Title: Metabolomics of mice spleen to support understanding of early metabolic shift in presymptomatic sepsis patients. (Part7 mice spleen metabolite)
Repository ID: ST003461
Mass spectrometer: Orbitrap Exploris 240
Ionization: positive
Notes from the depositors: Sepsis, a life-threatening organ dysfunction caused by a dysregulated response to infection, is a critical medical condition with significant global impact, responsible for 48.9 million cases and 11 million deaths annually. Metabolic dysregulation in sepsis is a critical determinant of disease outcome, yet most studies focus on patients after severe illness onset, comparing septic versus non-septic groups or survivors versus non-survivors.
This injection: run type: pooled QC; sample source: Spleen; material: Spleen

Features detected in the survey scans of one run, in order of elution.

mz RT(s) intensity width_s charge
527.330 458 9.1e5 3 -
505.317 458 8.5e5 3 -
591.180 458 2.8e5 3 -
683.545 459 2.7e6 3 3
570.423 459 1.7e6 3 1
381.254 459 1.2e6 3 -
549.343 459 7.4e5 3 2
628.854 459 6.6e5 3 -
628.604 459 6.5e5 3 -
571.357 459 5.4e5 3 -
628.352 459 4.5e5 3 -
683.378 460 2.4e6 3 3
87.044 460 2.3e6 3 -
820.053 460 2.0e6 3 -
820.253 460 1.8e6 3 -
819.852 460 1.6e6 3 -
205.143 460 1.3e6 3 -
820.454 460 1.3e6 3 -
683.211 460 1.1e6 3 -
186.149 460 7.4e5 4 -
241.141 460 7.4e5 3 -
819.650 460 5.7e5 4 -
820.654 460 5.4e5 3 -
223.133 460 3.5e5 4 -
137.096 460 3.0e5 5 -
209.115 460 2.7e5 3 -
332.161 460 2.5e6 3 1
257.222 460 1.3e6 3 -
315.134 460 7.5e5 3 -
144.138 460 7.1e5 3 -
337.116 460 5.6e5 3 -
187.133 460 4.0e5 4 -
201.148 460 3.3e5 7 -
169.122 460 3.0e5 21 -
163.075 461 8.9e5 3 -
384.296 461 5.5e5 4 -
367.269 461 3.5e5 4 -
239.127 461 2.9e5 3 -
673.371 462 3.5e5 3 -
259.238 462 1.8e6 3 -
217.122 463 1.1e6 3 -
267.195 463 4.1e5 3 -
183.102 463 2.8e5 15 -
249.185 463 2.6e5 8 -
266.173 464 1.9e6 3 -
299.062 464 1.6e6 3 -
339.054 464 5.8e5 3 -
200.164 464 4.7e5 3 -
198.185 464 3.4e5 3 -
251.128 464 2.8e5 3 -
495.224 464 1.2e6 3 -
378.212 464 1.1e6 3 -
596.579 464 6.2e5 3 -
192.138 464 4.6e5 3 -
596.830 464 4.5e5 3 -
892.470 464 3.9e5 3 -
113.060 465 9.6e5 4 -
795.101 465 8.6e5 5 -
304.175 465 8.6e5 3 -
199.180 465 4.6e5 5 -
736.540 465 4.0e5 4 -
246.222 465 3.8e5 3 -
229.180 466 2.6e6 4 1
266.152 466 2.4e6 4 1
177.055 466 2.1e6 3 -
107.049 466 2.0e6 3 -
149.023 466 2.0e6 4 -
243.195 466 1.4e6 3 -
298.178 466 1.2e6 3 -
242.211 466 1.1e6 3 -
227.212 466 8.3e5 3 -
97.101 466 3.9e5 3 -
151.148 466 3.3e5 4 -
210.185 466 3.2e5 3 -
133.101 466 3.1e5 3 -
109.101 466 1.2e6 4 -
889.810 466 6.2e5 5 -
95.085 466 5.9e5 6 -
792.965 466 4.7e5 2 -
890.226 466 4.4e5 3 -
890.146 466 4.2e5 3 -
235.133 466 3.4e5 9 -
249.149 466 2.9e5 7 -
127.112 466 2.8e5 3 -
774.032 466 2.8e5 3 -
763.122 467 1.0e6 3 -
821.518 467 7.7e5 3 -
889.974 467 6.8e5 3 -
763.052 467 6.5e5 5 -
255.158 467 5.4e5 7 -
841.642 467 5.3e5 3 -
821.592 467 5.1e5 4 -
821.438 467 4.9e5 5 -
241.178 467 4.6e5 3 -
793.040 467 4.3e5 3 -
762.766 467 3.7e5 5 -
821.669 467 3.7e5 3 -
789.103 467 3.4e5 4 -
195.138 468 4.1e5 13 -
217.143 468 3.8e5 3 -
346.222 469 7.2e5 3 -
191.164 469 4.7e5 3 -
219.138 469 3.6e5 5 -
448.218 470 1.9e6 3 -
225.043 470 1.5e6 3 -
237.079 470 8.6e5 3 -
264.055 470 6.6e5 3 -
183.138 470 3.0e5 7 -
240.196 470 5.3e5 3 -
215.164 470 4.9e5 5 -
241.141 470 3.4e5 5 -
265.104 471 1.1e6 3 -
170.154 471 6.9e5 3 -
237.157 471 6.4e5 3 -
81.070 471 5.9e5 3 -
308.171 471 5.3e5 4 -
201.148 471 2.9e5 3 -
100.076 471 2.6e5 7 -
317.243 472 6.6e5 3 -
237.147 472 3.8e5 6 -
137.132 472 3.5e5 3 -
197.154 472 2.9e5 19 -
102.091 472 2.9e5 6 -
174.992 473 1.4e6 3 -
534.255 473 9.4e5 3 -
348.990 473 5.9e5 3 -
350.987 473 5.7e5 3 -
254.994 473 5.4e5 3 -
98.984 473 4.7e5 3 -
304.894 473 4.4e5 78 -
176.989 473 4.4e5 3 -
392.228 474 4.9e5 3 -
923.486 474 3.7e5 4 -
831.340 474 5.3e5 5 -
831.038 474 4.6e5 5 -
244.206 474 3.6e5 4 -
830.938 474 3.3e5 3 2
923.263 474 3.0e5 4 3
369.384 474 2.8e5 19 -
376.260 475 2.1e6 3 1
831.239 475 5.3e5 5 -
831.139 475 4.9e5 5 -
308.186 475 4.3e5 3 -
755.764 475 3.4e5 5 -
755.672 475 3.2e5 3 -
923.377 475 3.2e5 4 3
755.581 475 3.2e5 3 -
202.180 476 7.9e5 3 -
266.139 476 3.7e5 3 -
242.211 476 5.0e5 3 -
620.291 477 8.3e5 3 -
340.348 477 2.8e5 19 -
225.149 478 1.3e6 3 -
396.274 478 3.2e5 4 -
339.345 479 2.3e6 20 -
81.070 479 1.4e6 3 -
139.148 479 1.3e6 3 -
97.101 479 5.9e5 3 -
177.127 479 5.3e5 3 -
309.204 479 4.8e5 5 -
135.080 479 4.0e5 3 -
277.179 479 3.8e5 5 -
187.148 479 3.2e5 3 -
179.107 479 3.0e5 5 -
205.159 479 2.8e5 5 -
427.317 480 3.0e5 4 -
376.298 480 5.1e5 18 -
360.324 481 2.6e6 20 1
209.154 481 1.4e6 3 -
225.196 481 1.2e6 3 -
228.269 481 6.9e5 3 -
285.206 481 3.2e5 6 -
213.149 481 3.2e5 10 -
295.190 482 5.4e5 3 -
490.265 482 4.6e5 3 -
318.281 482 4.2e5 3 -
355.246 482 3.8e5 3 -
297.242 482 3.2e5 3 -
181.122 482 3.1e5 4 -
198.185 482 8.7e5 3 -
299.062 482 4.6e5 7 -
381.298 482 4.0e5 57 -
446.238 482 3.8e5 3 -
288.290 483 9.2e5 7 1
227.201 484 7.0e5 4 -
648.149 484 4.5e5 3 1
319.175 484 4.4e5 3 -
384.275 484 3.4e5 6 -
210.185 484 2.9e5 3 -
249.206 485 1.8e6 4 1
302.269 485 1.1e6 3 -
437.194 485 7.8e5 3 -
119.086 485 6.8e5 3 -
171.138 485 6.1e5 14 -
446.254 485 6.0e5 3 -
184.170 485 4.2e5 4 -
173.154 485 4.0e5 4 -
223.169 485 3.2e5 22 -
281.138 485 3.1e5 3 -
271.188 485 3.0e5 5 -
